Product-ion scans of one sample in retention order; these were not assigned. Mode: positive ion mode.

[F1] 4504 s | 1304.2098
1287.6410,1.00
1245.6107,0.56
1247.0699,0.36
1286.7632,0.36
1247.6832,0.33
1269.9189,0.26
1249.8252,0.24
643.2636,0.20
667.1627,0.19
1288.7982,0.18
1258.8726,0.17
1273.9844,0.16
694.9504,0.13
720.9677,0.12

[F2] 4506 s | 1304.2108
1286.8158,1.00
1244.6652,0.56
1285.7111,0.54
1246.7096,0.25
1245.6628,0.24
1216.6936,0.22
639.2574,0.22
643.8688,0.17
1242.6455,0.16
1259.6968,0.15
1215.5861,0.14
1287.6622,0.12
1219.0133,0.12
666.0286,0.11

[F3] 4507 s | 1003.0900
968.3306,1.00
986.3645,0.90
985.2542,0.73
942.6594,0.16
943.8219,0.11
967.4154,0.09
945.3229,0.08
987.0706,0.08
988.3959,0.07
760.7706,0.06
956.4379,0.06
971.9825,0.06
928.7114,0.06
961.3180,0.06

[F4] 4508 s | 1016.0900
998.3528,1.00
999.3402,0.76
981.4811,0.59
956.2034,0.27
958.3004,0.22
997.6044,0.19
960.3650,0.14
911.9008,0.13
717.0004,0.10
995.7529,0.10
972.9047,0.09
970.2965,0.09
368.4383,0.08
923.5554,0.08

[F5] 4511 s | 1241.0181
1223.4023,1.00
680.7808,0.11
1181.6434,0.09
709.0731,0.08
1224.3882,0.07
1179.1229,0.06
927.4618,0.06
987.1941,0.05
1183.4600,0.05
1165.6462,0.05
1039.2415,0.04
1213.4199,0.04
1192.3127,0.04
638.9059,0.04

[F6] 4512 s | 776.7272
760.0438,1.00
759.1289,0.85
520.6801,0.38
733.8087,0.28
492.8084,0.23
758.2253,0.21
718.8990,0.16
717.0476,0.14
591.5955,0.11
741.9375,0.10
635.8837,0.09
741.0602,0.08
716.1549,0.07
652.7959,0.07

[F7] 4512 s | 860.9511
860.9498,1.00
300.3256,0.39
356.3880,0.25
184.0729,0.13
842.9383,0.05
282.3151,0.04
296.3291,0.03
338.3775,0.03
328.3596,0.02
352.3956,0.02
298.3096,0.02
301.3286,0.01
269.8486,0.01
185.0768,0.01

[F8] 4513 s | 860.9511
844.1548,1.00
843.1860,0.48
842.4221,0.12
802.7008,0.05
801.1576,0.04
357.4244,0.03
591.6050,0.03
675.9269,0.03
825.1581,0.02
852.5679,0.02
814.9858,0.02
844.9121,0.02
607.1204,0.02
604.8772,0.02

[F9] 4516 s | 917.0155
900.2365,1.00
899.2712,0.48
898.4575,0.16
881.7026,0.06
857.0731,0.05
858.5929,0.05
882.4747,0.04
605.0563,0.04
632.7955,0.03
803.2784,0.03
874.7094,0.03
829.9199,0.03
576.8793,0.03
872.2770,0.02

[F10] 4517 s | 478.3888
460.5337,1.00
461.5355,0.36
419.7676,0.20
433.5302,0.19
418.4748,0.18
442.4495,0.09
379.3364,0.06
393.3470,0.06
469.8607,0.06
434.4916,0.06
391.4673,0.05
422.4603,0.05
360.7398,0.05
436.4846,0.05

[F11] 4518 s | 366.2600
348.4226,1.00
349.3934,0.63
306.3650,0.52
308.3570,0.19
307.3338,0.15
320.3705,0.15
347.7654,0.14
335.7740,0.09
313.3290,0.09
290.1271,0.08
279.3058,0.07
304.1185,0.06
265.2786,0.06
241.9906,0.06

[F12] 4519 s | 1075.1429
1028.2372,1.00
1057.4221,0.69
998.0959,0.49
1056.4945,0.21
1058.2222,0.20
1040.5636,0.17
1015.3484,0.14
1026.7560,0.13
1016.4353,0.11
987.4730,0.10
999.2765,0.10
931.6896,0.09
1022.5258,0.08
1044.0201,0.08

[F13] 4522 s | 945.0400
928.2643,1.00
927.3589,0.44
926.3340,0.13
885.2318,0.08
910.2675,0.06
909.2136,0.04
887.0950,0.04
621.8977,0.03
857.9369,0.03
929.4763,0.02
902.0453,0.02

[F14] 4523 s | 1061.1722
1043.4669,1.00
1025.2844,0.10
1026.2726,0.08
1044.4041,0.06
1042.5076,0.06
1006.4282,0.03
1003.1256,0.02
1008.4690,0.02

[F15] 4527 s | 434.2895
416.4654,1.00
417.4696,0.49
376.3041,0.20
323.0092,0.20
325.2298,0.11
320.9675,0.10
322.1116,0.09
399.4698,0.09
290.2188,0.08
377.4635,0.07
332.2772,0.06
323.9348,0.06
388.4412,0.06
426.3692,0.05

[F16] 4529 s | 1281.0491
1264.7000,1.00
1263.6749,0.72
695.8807,0.60
1030.1901,0.50
1221.4198,0.44
695.0157,0.38
1070.0182,0.34
1222.6270,0.32
1027.9136,0.26
1236.7103,0.24
1027.2065,0.18
1064.3164,0.18
1224.8038,0.18
1227.6362,0.17

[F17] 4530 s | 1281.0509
1263.7109,1.00
694.9093,0.98
1262.6942,0.72
1029.0710,0.48
1264.7659,0.34
1220.9501,0.34
1221.9001,0.32
1028.0634,0.21
1046.1493,0.16
720.7727,0.16
1071.2272,0.15
697.0460,0.14
1027.0952,0.14
722.8322,0.14

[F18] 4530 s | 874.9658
874.9666,1.00
184.0732,0.10
856.9522,0.03
562.6278,0.02
356.3880,0.02
300.3256,0.02
618.6931,0.01
590.6559,0.01
185.0768,0.01
328.3577,0.01
109.1010,0.01
575.5110,0.01

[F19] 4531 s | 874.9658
858.2030,1.00
857.1516,0.94
690.0100,0.36
575.8134,0.20
562.8984,0.12
590.8530,0.10
603.7697,0.10
816.9834,0.08
577.8431,0.07
619.0100,0.06
631.9500,0.05
814.9119,0.05
601.8249,0.05
591.6689,0.05

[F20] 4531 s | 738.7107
720.8444,1.00
721.8362,0.33
695.8179,0.20
678.7612,0.15
607.7280,0.14
679.6815,0.14
703.8281,0.12
680.6802,0.10
478.7253,0.08
468.6812,0.07
702.9132,0.07
678.0396,0.07
568.6194,0.07
579.5599,0.07

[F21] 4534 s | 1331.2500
1314.5825,1.00
1313.0846,0.13
665.0763,0.09
666.9763,0.09
749.9045,0.08
1176.4734,0.08
954.3154,0.08
666.0393,0.07
1273.8538,0.07
818.1240,0.06
1214.6885,0.06
932.3125,0.06
533.3252,0.06
970.7209,0.06

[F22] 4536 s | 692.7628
674.9946,1.00
675.9980,0.54
538.7828,0.11
454.6570,0.07
329.0643,0.05

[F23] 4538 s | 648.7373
648.7365,1.00
647.7256,0.11
648.4577,0.01
648.9550,0.01
648.5042,0.01
648.5522,0.01
649.0536,0.01
649.0005,0.01
648.3580,0.01
648.9071,0.01

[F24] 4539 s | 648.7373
649.0270,1.00
648.1807,0.16

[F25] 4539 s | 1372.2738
1355.7812,1.00
1313.8887,0.53
1328.7930,0.45
1327.6168,0.33
1341.5737,0.30
1288.5354,0.28
971.1880,0.24
930.0942,0.23
580.8037,0.21
1364.1149,0.20
1337.6277,0.19
1354.7850,0.19
1285.9901,0.18
948.1542,0.18

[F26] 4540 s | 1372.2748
1354.7654,1.00
1353.7759,0.68
1229.1575,0.46
1272.8606,0.33
656.9801,0.32
735.2948,0.24
1228.0823,0.24
753.5070,0.22
767.3851,0.21
1355.3883,0.21
943.1897,0.19
818.5890,0.19
1337.5762,0.18
1279.8713,0.18

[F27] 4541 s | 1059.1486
1042.4573,1.00
1041.3567,1.00
1024.4084,0.63
998.8525,0.18
983.5712,0.18
859.7877,0.16
1006.5768,0.14
1002.9496,0.14
876.1582,0.14
853.1992,0.12
1000.0214,0.12
1012.9822,0.12
1023.5195,0.12
1031.6073,0.10

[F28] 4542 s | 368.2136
132.1381,1.00

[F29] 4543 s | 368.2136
132.1278,1.00
350.3918,0.20
351.4023,0.08
326.3557,0.03
309.8511,0.03

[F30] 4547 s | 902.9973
886.2620,1.00
885.3153,0.67
590.8892,0.26
603.8287,0.23
647.0146,0.14
591.9086,0.09
845.0216,0.07
884.6375,0.06
647.9966,0.05
667.0877,0.05

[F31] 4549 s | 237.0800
195.0360,1.00
116.9680,0.35
237.0830,0.12
134.9784,0.04

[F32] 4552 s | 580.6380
562.8499,1.00
563.8425,0.57

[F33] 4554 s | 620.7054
602.7739,1.00

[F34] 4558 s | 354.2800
103.1386,1.00
175.1655,0.57
337.4149,0.30
336.6958,0.16
335.7187,0.03
175.9368,0.02

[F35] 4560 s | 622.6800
604.8867,1.00
605.7222,0.06

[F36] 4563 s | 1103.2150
1085.4988,1.00
1086.8267,0.32
853.2021,0.20
261.0649,0.20
1047.5370,0.20
920.3486,0.18
1046.3092,0.18
850.8927,0.17
796.9087,0.15
988.4900,0.14
668.4669,0.14
851.8192,0.13
785.6429,0.13
279.7516,0.13

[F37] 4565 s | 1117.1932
1099.3691,1.00
782.9297,0.48
864.6224,0.42
1100.3104,0.32
1058.2200,0.31
1107.6970,0.28
1057.1815,0.28
793.7023,0.24
679.8096,0.22
603.7416,0.19
1086.8163,0.19
998.6863,0.18
1082.4983,0.18
607.6219,0.17

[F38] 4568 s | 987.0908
970.3545,1.00
969.5579,0.60
968.6104,0.21
927.3646,0.13
952.3003,0.06
951.5322,0.06
841.9258,0.04
928.2710,0.04
888.9226,0.04
950.6940,0.03
884.8046,0.03
971.3485,0.03
916.1871,0.03
225.2864,0.03

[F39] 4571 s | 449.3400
433.3469,1.00
404.2627,0.72
392.4073,0.60
290.2246,0.57
390.3407,0.55
349.2393,0.50
177.2240,0.43
363.2858,0.41
421.4600,0.38
330.2793,0.35
357.3899,0.34
372.2705,0.33
393.2531,0.32
280.9176,0.30

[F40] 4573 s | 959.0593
942.3644,1.00
941.4448,0.72
646.9310,0.18
940.4528,0.11
901.0032,0.07
899.6714,0.07
924.2059,0.07
898.9027,0.07
648.0004,0.05
916.3594,0.04
943.0911,0.04
923.5135,0.04
763.0890,0.04
634.8188,0.03

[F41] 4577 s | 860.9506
860.9510,1.00
300.3258,0.22
356.3885,0.13
296.3308,0.05
842.9412,0.04
352.3930,0.03
282.3154,0.02
328.3574,0.01
338.3774,0.01
184.0731,0.01
272.2950,0.01

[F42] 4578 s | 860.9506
843.1862,1.00
844.0797,0.30
773.8016,0.06
800.9282,0.05

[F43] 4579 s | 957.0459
940.2419,1.00
939.1627,0.76
922.2723,0.25
899.4041,0.21
897.1433,0.12
921.4027,0.12
920.5608,0.10
915.1472,0.09
810.5326,0.06
869.0389,0.06
872.0482,0.06
873.0698,0.05
883.0981,0.04
701.7401,0.04

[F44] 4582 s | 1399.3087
1383.7621,1.00
1383.0854,0.13
1173.4746,0.10
1023.4283,0.09
929.2421,0.08
550.8607,0.07
782.0497,0.07
1091.2454,0.06
682.6591,0.06
521.8680,0.05
732.1111,0.05
619.9365,0.05
820.8231,0.05
1227.5465,0.05

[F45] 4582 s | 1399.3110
1382.7103,1.00
489.8469,0.10
756.1661,0.08
1226.6279,0.07
1381.6716,0.07
886.4229,0.07
477.7436,0.07
1090.4470,0.07
860.1666,0.06
1054.4243,0.06
818.1652,0.06
1300.6219,0.06
1097.2870,0.05
641.8911,0.05

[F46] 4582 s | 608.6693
590.9153,1.00
591.9069,0.39
352.5508,0.21
296.4594,0.18

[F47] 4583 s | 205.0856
149.1235,1.00
163.1946,0.41
122.9478,0.08
160.2028,0.05
197.0247,0.04
134.1009,0.04
141.8497,0.03
169.2162,0.03
148.1422,0.03
123.9962,0.02
109.0216,0.02
86.1233,0.02

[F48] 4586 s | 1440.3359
1424.1525,1.00
876.0277,0.83
1188.3094,0.62
683.8835,0.56
1395.8700,0.48
1411.2709,0.45
760.7902,0.43
736.8514,0.43
608.7925,0.41
1382.7301,0.40
1381.5629,0.39
966.3018,0.37
1380.6326,0.36
1205.7479,0.35

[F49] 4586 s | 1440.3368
1422.3441,1.00
1357.3491,0.63
1418.3947,0.45
1423.1249,0.42
880.0778,0.38
1380.8837,0.34
991.3114,0.32
1145.7189,0.28
873.8555,0.25
1299.4039,0.24
889.4038,0.22
1352.2943,0.21
879.0635,0.20
758.0367,0.20

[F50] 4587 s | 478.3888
461.4512,1.00
418.1820,0.94
419.1228,0.65
459.6656,0.51
420.2032,0.51
421.1991,0.29
361.0495,0.22
433.2303,0.21
437.2947,0.19
435.3528,0.16
469.2732,0.16
443.4506,0.13
391.4047,0.13
434.1248,0.12

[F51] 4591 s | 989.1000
972.3184,1.00
971.5566,0.52
970.7147,0.15
929.7516,0.08
928.9615,0.06
959.1650,0.05
953.9243,0.05
973.2052,0.05
930.8796,0.04
911.9744,0.04
928.1593,0.04
606.0730,0.04
947.3959,0.04
954.5372,0.04

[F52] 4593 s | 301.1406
283.3063,1.00
241.2546,0.43
259.2188,0.22
255.3156,0.21
140.1724,0.10
242.2810,0.08
169.2167,0.08
153.1095,0.08
101.0383,0.08
243.2991,0.07
186.9952,0.06
189.2205,0.06
179.1829,0.06
194.8013,0.06

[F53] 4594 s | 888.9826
888.9827,1.00
356.3886,0.17
300.3260,0.12
328.3574,0.11
870.9714,0.05
352.3934,0.04
272.2949,0.03
324.3621,0.03
296.3309,0.03
338.3777,0.02
282.3157,0.02
310.3469,0.01
268.3004,0.01
184.0734,0.01

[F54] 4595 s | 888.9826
871.2550,1.00
872.2345,0.41
801.7999,0.10
873.0747,0.05

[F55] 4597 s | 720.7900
356.3886,1.00
184.0732,0.18
720.7981,0.11

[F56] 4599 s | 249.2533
132.1381,1.00
118.1225,0.36
192.1379,0.05
232.1693,0.02

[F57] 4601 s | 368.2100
305.1931,1.00
282.2983,0.85
322.3687,0.82
333.4000,0.74
283.3557,0.68
311.3343,0.65
167.9408,0.63
280.2667,0.55
263.8128,0.51
250.2775,0.48
197.1616,0.48
109.0983,0.47
188.2376,0.46
292.7055,0.44

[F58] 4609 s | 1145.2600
1127.5177,1.00
1128.2144,0.27
892.7026,0.25
893.8816,0.23
1085.3346,0.21
911.7192,0.15
1087.6378,0.15
1089.5010,0.15
803.2477,0.14
738.2480,0.13
1033.3190,0.12
662.8736,0.12
891.8636,0.12
1096.6979,0.11

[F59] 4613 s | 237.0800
195.0360,1.00
116.9680,0.36
237.0830,0.12
134.9785,0.04

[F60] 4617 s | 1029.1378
1029.1293,1.00
184.0725,0.28
833.2820,0.07
670.4820,0.07
930.3597,0.07
118.8403,0.07
534.9216,0.06
842.2957,0.06
106.9045,0.06
210.7955,0.06
102.9254,0.06
317.1299,0.06
130.1625,0.05
644.0805,0.05

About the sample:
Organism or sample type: Homo sapiens
Mass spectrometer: LTQ Orbitrap Velos
Study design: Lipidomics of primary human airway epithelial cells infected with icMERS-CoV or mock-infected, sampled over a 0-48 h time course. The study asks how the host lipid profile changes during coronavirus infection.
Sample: method: lipidomics LC-MS/MS positive mode, HSS T3 column, LTQ Orbitrap Velos; treatment: icMERS-CoV infection; time: 0 h; material: primary human airway epithelial cells
Dataset: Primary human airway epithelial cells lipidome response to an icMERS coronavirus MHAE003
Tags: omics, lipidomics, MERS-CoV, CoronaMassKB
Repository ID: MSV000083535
